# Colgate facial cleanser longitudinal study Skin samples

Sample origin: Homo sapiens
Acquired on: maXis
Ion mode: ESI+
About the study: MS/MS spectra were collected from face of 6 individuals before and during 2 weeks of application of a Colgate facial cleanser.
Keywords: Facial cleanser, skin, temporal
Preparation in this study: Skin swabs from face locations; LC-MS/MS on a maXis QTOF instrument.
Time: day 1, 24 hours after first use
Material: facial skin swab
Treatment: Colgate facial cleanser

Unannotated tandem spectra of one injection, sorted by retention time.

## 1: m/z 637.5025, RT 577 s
> 637.5035 , 100
> 160.1240 , 10
> 233.1818 , 8
> 107.0850 , 8
> 118.0697 , 8
> 385.3138 , 7
> 277.2294 , 7
> 553.1873 , 6
> 264.2749 , 6
> 367.2910 , 6
> 175.1134 , 5
> 175.1461 , 5
> 291.2918 , 5
> 635.5104 , 5
> 233.1113 , 5
> 239.0822 , 5
> 366.2524 , 5
> 263.2027 , 4
> 369.2550 , 4
> 201.1587 , 4
> 201.0868 , 4
> 403.3260 , 4
> 416.3338 , 4
> 614.6495 , 3
> 592.5794 , 3
> 220.1017 , 3
> 634.4600 , 3
> 538.1395 , 1

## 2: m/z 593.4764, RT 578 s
> 593.4709 , 100
> 328.3001 , 5
> 117.0900 , 4
> 203.1320 , 4
> 284.9993 , 4
> 327.3444 , 4
> 223.0719 , 3
> 113.0613 , 3
> 558.5519 , 3
> 101.0954 , 3
> 307.2613 , 3
> 244.2307 , 3
> 574.5597 , 3
> 238.2507 , 3
> 351.1863 , 3
> 473.3709 , 3
> 577.2629 , 3
> 251.1754 , 2
> 310.3023 , 2
> 556.4796 , 2
> 176.1452 , 2
> 323.1966 , 2
> 331.2072 , 2
> 346.9714 , 2
> 495.3910 , 2
> 591.3525 , 2
> 280.1871 , 2
> 345.9902 , 2
> 260.2078 , 2
> 480.2325 , 2
> 591.8195 , 2
> 478.5227 , 1
> 173.1248 , 1
> 590.1038 , 1
> 545.3880 , 1
> 576.5615 , 1

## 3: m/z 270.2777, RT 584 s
> 97.0679 , 100
> 255.1352 , 82
> 211.1055 , 48
> 251.1993 , 42
> 213.1194 , 30

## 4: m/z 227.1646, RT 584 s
> 123.0779 , 100
> 109.1013 , 82
> 170.0281 , 77
> 227.1608 , 66
> 173.1357 , 55
> 210.1833 , 55
> 209.1508 , 18

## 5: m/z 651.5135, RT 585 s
> 651.5162 , 100
> 145.0894 , 9
> 383.2698 , 8
> 319.2311 , 7
> 590.5146 , 7
> 239.1040 , 7
> 398.3264 , 7
> 255.2372 , 6
> 345.2367 , 6
> 319.1315 , 6
> 175.1468 , 6
> 648.4261 , 6
> 649.4468 , 5
> 615.5627 , 5
> 344.8264 , 5
> 139.1114 , 5
> 195.0964 , 5
> 198.2290 , 5
> 648.5597 , 5
> 348.2216 , 4
> 397.2696 , 4
> 634.6667 , 4
> 337.2549 , 3
> 634.6089 , 3
> 595.3801 , 3
> 637.4039 , 2

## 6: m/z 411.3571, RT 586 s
> 411.3629 , 100
> 163.1598 , 12
> 287.0682 , 9
> 107.0477 , 9
> 211.1471 , 8
> 203.1435 , 7
> 387.8376 , 6
> 187.1475 , 6
> 125.0695 , 5
> 395.2706 , 5
> 409.0926 , 5
> 205.1876 , 5
> 305.2456 , 5
> 409.2569 , 4
> 256.7232 , 3

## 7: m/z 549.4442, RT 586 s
> 549.4451 , 100
> 532.5161 , 14
> 278.2807 , 11
> 472.3118 , 10
> 533.4760 , 9
> 242.0508 , 9
> 252.2721 , 9
> 113.1053 , 8
> 250.2540 , 7
> 383.1720 , 7
> 488.4759 , 7
> 279.1650 , 7
> 292.2990 , 7
> 501.4967 , 6
> 533.5798 , 6
> 159.1369 , 6
> 157.1186 , 5
> 264.2673 , 5
> 547.2640 , 4
> 427.3329 , 4
> 215.1673 , 3
> 381.0736 , 3
> 431.2308 , 3
> 547.4255 , 3

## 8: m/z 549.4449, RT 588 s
> 549.4454 , 100
> 255.2362 , 29
> 278.2777 , 21
> 197.0816 , 17
> 347.2203 , 15
> 535.5008 , 14
> 352.3344 , 14
> 268.2508 , 13
> 141.0929 , 13
> 307.2842 , 13
> 205.1954 , 12
> 207.1223 , 12
> 532.5102 , 12
> 375.1705 , 12
> 264.2733 , 12
> 337.1064 , 11
> 533.5055 , 10
> 547.3196 , 10
> 480.8663 , 10
> 282.2733 , 9
> 370.2287 , 9
> 547.4167 , 7
> 467.2893 , 6
> 546.5004 , 5
> 542.8455 , 5

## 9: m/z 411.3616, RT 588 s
> 411.3665 , 100
> 137.1342 , 18
> 177.1249 , 17
> 312.2854 , 16
> 229.1604 , 14
> 95.0831 , 14
> 109.0981 , 14
> 183.0620 , 13
> 248.1668 , 13
> 341.2881 , 12
> 203.1766 , 10
> 299.2774 , 9
> 409.2133 , 9
> 236.0596 , 9
> 300.2358 , 9
> 377.2058 , 9
> 201.1303 , 8
> 215.1506 , 8
> 275.2681 , 7
> 333.2177 , 4

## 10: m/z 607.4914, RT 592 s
> 607.4930 , 100
> 175.1313 , 23
> 590.5878 , 15
> 115.0776 , 13
> 534.4965 , 12
> 534.5341 , 11
> 119.0955 , 10
> 181.1905 , 10
> 223.1729 , 10
> 117.0892 , 9
> 605.4824 , 9
> 265.1287 , 9
> 326.2956 , 8
> 233.1746 , 8
> 546.3493 , 8
> 605.5952 , 8
> 113.0721 , 8
> 368.2723 , 8
> 605.3222 , 8
> 494.2523 , 7
> 378.2001 , 7
> 589.5759 , 7
> 437.1974 , 7
> 157.1306 , 6
> 293.0961 , 6
> 309.0856 , 6
> 285.0113 , 6
> 605.4539 , 6
> 347.2171 , 5
> 605.4016 , 5
> 605.0613 , 5
> 573.5084 , 5
> 295.1475 , 5
> 323.1012 , 5
> 591.5593 , 5
> 604.4045 , 4

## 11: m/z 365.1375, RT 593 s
> 365.1351 , 100
> 267.1314 , 17
> 329.1683 , 14
> 270.1616 , 11
> 109.1018 , 11
> 112.0804 , 11
> 264.0696 , 10
> 279.1077 , 9

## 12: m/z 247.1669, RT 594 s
> 124.0872 , 100
> 247.1631 , 57
> 207.1389 , 10
> 125.0889 , 9
> 80.9507 , 7

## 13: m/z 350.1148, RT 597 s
> 309.0901 , 100
> 268.0626 , 65
> 311.0858 , 33
> 270.0713 , 30
> 310.0886 , 30
> 294.0533 , 17
> 311.1595 , 16
> 211.0132 , 14
> 350.1141 , 14
> 328.8377 , 13
> 228.0266 , 13
> 283.8752 , 12
> 253.0302 , 11
> 126.9457 , 10
> 348.1885 , 10
> 291.9224 , 10
> 257.8872 , 9
> 212.0010 , 9
> 230.0163 , 9
> 292.0615 , 9
> 348.2873 , 8
> 231.0185 , 8
> 269.0625 , 7
> 227.0342 , 7
> 191.8885 , 5

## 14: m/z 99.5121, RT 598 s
> 98.0084 , 100
> 88.0069 , 96
> 97.0104 , 46
> 89.0036 , 38

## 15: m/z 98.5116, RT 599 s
> 90.9498 , 100
> 87.0028 , 79
> 97.0078 , 59
> 88.0051 , 55
